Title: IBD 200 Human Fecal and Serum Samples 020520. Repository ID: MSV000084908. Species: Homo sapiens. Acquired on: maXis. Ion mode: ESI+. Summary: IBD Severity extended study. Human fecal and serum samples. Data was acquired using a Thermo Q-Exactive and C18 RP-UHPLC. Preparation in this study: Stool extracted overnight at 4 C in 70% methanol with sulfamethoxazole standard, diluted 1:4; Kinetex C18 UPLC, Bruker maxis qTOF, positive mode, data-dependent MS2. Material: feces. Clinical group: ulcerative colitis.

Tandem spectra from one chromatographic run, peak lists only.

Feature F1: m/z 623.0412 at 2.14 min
mass/charge: 558.019,541.008,540.007,477.990,475.996,457.984,455.987,415.972,413.978,393.970,351.959,331.955,289.941
relative abundance: 297,107,1000,373,187,62,199,135,94,165,67,71,48

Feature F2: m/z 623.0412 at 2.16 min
mass/charge: 558.016,541.008,540.007,478.984,477.990,475.995,457.985,455.985,415.973,413.976,393.971,351.960,331.955
relative abundance: 317,94,1000,50,310,150,42,153,105,82,166,64,91

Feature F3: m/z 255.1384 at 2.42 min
mass/charge: 253.141,225.101,176.104,175.122,163.125,158.099,149.116,148.112,147.089,143.071,132.080,121.084,120.080,119.087,107.071,96.082,94.066,84.960,84.082,82.064
relative abundance: 45,93,55,356,67,108,47,1000,57,83,89,75,123,73,45,85,70,58,148,48

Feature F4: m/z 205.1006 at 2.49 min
mass/charge: 170.066,160.075,159.091,158.085,155.060,146.060,145.070,144.080,143.073,142.065,132.081,131.076,130.065,119.068,118.066,117.059,116.060,115.055,105.071,104.051,91.055
relative abundance: 44,40,36,46,74,262,36,207,504,211,386,29,284,64,1000,340,59,579,48,45,447

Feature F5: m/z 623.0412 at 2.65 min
mass/charge: 558.018,541.008,540.006,477.990,475.992,457.982,455.988,415.973,413.979,393.972,353.956,351.959,331.955,289.942
relative abundance: 311,108,1000,344,170,60,139,125,87,179,49,65,75,43

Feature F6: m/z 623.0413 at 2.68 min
mass/charge: 559.024,558.016,541.008,540.006,477.989,475.995,457.983,455.990,415.976,413.977,393.972,373.962,351.959,331.952,289.944
relative abundance: 41,283,137,1000,357,171,69,152,134,95,149,40,67,92,53

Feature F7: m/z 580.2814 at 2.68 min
mass/charge: 403.153,369.153,368.157,351.129,324.163,323.175,257.121,240.097,223.072,222.089,214.126,213.124,209.096,208.108,195.076,181.097,130.050,129.067,116.071,101.071,84.046,70.066
relative abundance: 29,26,196,52,25,35,39,123,28,38,79,1000,43,24,26,32,24,49,105,100,47,64

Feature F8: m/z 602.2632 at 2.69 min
mass/charge: 602.255,585.234,505.200,390.137,362.143,213.128
relative abundance: 1000,83,52,113,57,58

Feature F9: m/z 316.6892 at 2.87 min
mass/charge: 279.046,274.190,256.177,240.153,239.151,216.122,215.134,211.155,195.114,185.104,180.101,157.108,150.092,127.040,116.071,115.087,113.068,112.088,110.071,85.030,72.082,70.066
relative abundance: 69,92,171,168,1000,72,117,145,88,91,349,62,198,66,504,59,59,93,73,103,121,166

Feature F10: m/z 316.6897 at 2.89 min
mass/charge: 275.163,256.179,240.155,239.151,216.124,215.139,211.155,198.111,185.104,180.102,157.108,150.091,143.059,127.041,116.071,115.087,114.092,112.087,85.028,72.081,70.065,69.035
relative abundance: 67,217,155,1000,155,117,132,76,88,286,72,141,75,93,536,124,78,179,91,240,221,88

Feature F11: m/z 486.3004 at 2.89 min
mass/charge: 397.869,275.143,274.137,213.159,188.110,187.109,185.166,185.095,158.102,157.096,72.083,70.065
relative abundance: 50,70,211,266,113,1000,303,302,76,124,52,139

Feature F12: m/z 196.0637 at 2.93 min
mass/charge: 178.050,137.042,136.040,110.060,109.049,108.045,107.049,92.050,81.053,81.034,80.050,65.039
relative abundance: 43,22,380,32,45,1000,51,28,44,31,851,24

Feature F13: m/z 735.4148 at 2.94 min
mass/charge: 670.056,668.078,664.374,662.071,491.020,485.027,473.027,469.046,462.266,448.024,372.196,371.193,366.221,365.218,274.141,266.149,240.024,219.045,218.042,196.060,169.098,141.099
relative abundance: 56,54,89,107,40,58,114,46,89,54,116,1000,46,126,72,139,143,46,562,107,89,63

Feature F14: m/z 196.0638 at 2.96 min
mass/charge: 178.050,136.039,110.060,109.048,108.045,92.050,81.054,81.035,80.050,65.039
relative abundance: 44,299,28,55,1000,40,34,25,860,31

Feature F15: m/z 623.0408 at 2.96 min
mass/charge: 623.032,558.019,541.009,540.006,477.989,475.997,457.985,455.987,447.074,429.059,415.972,413.977,403.082,393.973,385.071,351.960,331.955,234.008
relative abundance: 1000,194,103,746,265,146,47,100,46,104,94,75,38,118,114,53,63,42

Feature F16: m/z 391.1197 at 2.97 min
mass/charge: 197.063,196.061,179.053,178.050,152.070,137.042,136.040,108.046
relative abundance: 58,723,93,1000,42,40,545,75

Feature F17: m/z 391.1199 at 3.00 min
mass/charge: 356.159,197.062,196.060,179.053,178.050,136.041,110.067,108.043,80.050
relative abundance: 34,45,636,93,1000,185,41,43,64

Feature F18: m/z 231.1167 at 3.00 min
mass/charge: 169.088,168.081,167.074,159.100,158.097,157.086,156.081,155.066,154.067,146.058,144.078,143.073,142.065,141.071,132.082,131.069,130.066,129.070,128.053,118.065,117.060,115.057
relative abundance: 75,413,204,49,776,85,234,39,156,41,171,1000,86,61,36,48,271,80,60,146,127,44

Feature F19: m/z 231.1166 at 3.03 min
mass/charge: 169.088,168.082,167.076,159.101,158.097,157.086,156.082,154.066,146.060,144.078,143.074,142.064,141.070,132.080,130.066,129.071,118.065,117.061,115.055,103.054,91.054,74.024
relative abundance: 57,232,106,35,560,81,288,169,70,136,1000,49,36,32,280,64,146,68,71,30,30,45

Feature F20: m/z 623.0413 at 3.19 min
mass/charge: 558.016,541.006,540.007,478.987,477.989,475.993,457.983,455.989,415.972,413.978,393.971,353.954,351.960,331.955,290.927,269.937
relative abundance: 357,107,1000,45,337,200,50,173,137,79,186,48,73,90,44,41

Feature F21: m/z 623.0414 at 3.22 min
mass/charge: 558.017,541.008,540.007,477.989,475.997,457.982,455.989,415.973,413.976,393.970,351.959,331.954
relative abundance: 284,126,1000,370,179,67,139,104,126,165,80,77

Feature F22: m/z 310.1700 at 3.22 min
mass/charge: 252.097,251.091,236.072,208.071,207.066,190.064,179.074,176.043,175.040,165.052,164.047,163.039,157.042,148.047,147.044,146.036,136.050,120.056,119.049,117.071,91.054,70.063
relative abundance: 103,1000,58,40,571,32,35,75,899,32,68,34,54,51,416,57,33,30,311,31,171,31

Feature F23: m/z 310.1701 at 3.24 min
mass/charge: 252.095,251.092,236.065,208.072,207.066,206.059,179.068,176.043,175.040,164.048,163.043,157.041,151.041,149.023,147.044,145.065,133.028,123.079,120.080,119.049,91.054,72.082
relative abundance: 89,1000,66,57,365,57,54,62,482,43,41,86,72,42,326,65,41,57,40,317,70,40

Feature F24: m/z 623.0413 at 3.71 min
mass/charge: 623.032,558.016,541.011,540.007,478.989,477.990,475.994,457.985,455.990,415.972,413.976,393.971,373.961,353.957,351.960,331.954,289.943
relative abundance: 1000,287,107,941,53,359,190,51,155,122,92,188,37,40,53,77,49

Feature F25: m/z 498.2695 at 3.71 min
mass/charge: 366.255,323.224,322.209,305.191,235.117,234.113,178.058,177.055,155.119,146.166,145.029,129.138,120.081
relative abundance: 52,59,197,73,62,634,127,1000,55,55,139,50,56

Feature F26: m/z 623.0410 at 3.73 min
mass/charge: 558.018,541.009,540.006,478.987,477.990,475.995,457.983,455.988,415.973,413.977,395.969,393.970,352.945,351.960,333.950,331.955,329.959,291.938,290.931,289.944,125.992
relative abundance: 371,108,1000,56,352,228,74,147,137,136,57,181,46,102,41,107,52,57,48,54,46

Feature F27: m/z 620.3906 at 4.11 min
mass/charge: 602.029,559.021,558.016,541.009,540.005,478.992,477.990,476.997,475.993,457.982,455.986,416.956,415.974,413.979,395.965,393.972,353.958,351.961,331.951,329.959,289.944,287.948
relative abundance: 26,54,265,112,1000,54,292,28,213,43,151,24,96,52,31,165,31,82,71,35,27,29

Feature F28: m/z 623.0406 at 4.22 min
mass/charge: 623.033,558.019,541.011,540.006,478.984,477.990,475.993,457.982,455.988,415.971,413.979,393.971,351.960,331.955,289.946
relative abundance: 1000,270,92,849,45,333,186,45,152,108,98,158,58,62,43

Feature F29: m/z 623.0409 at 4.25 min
mass/charge: 558.016,541.006,540.005,477.989,475.993,457.986,455.986,415.973,413.978,393.972,373.963,353.953,351.963,331.955,287.952
relative abundance: 326,120,1000,345,196,48,185,136,120,190,48,38,62,80,40

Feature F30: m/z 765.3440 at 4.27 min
mass/charge: 765.335,763.317,644.259,642.266,641.265,640.250,521.205,520.196,519.196,341.022,300.007
relative abundance: 469,80,63,68,85,117,73,114,1000,57,58
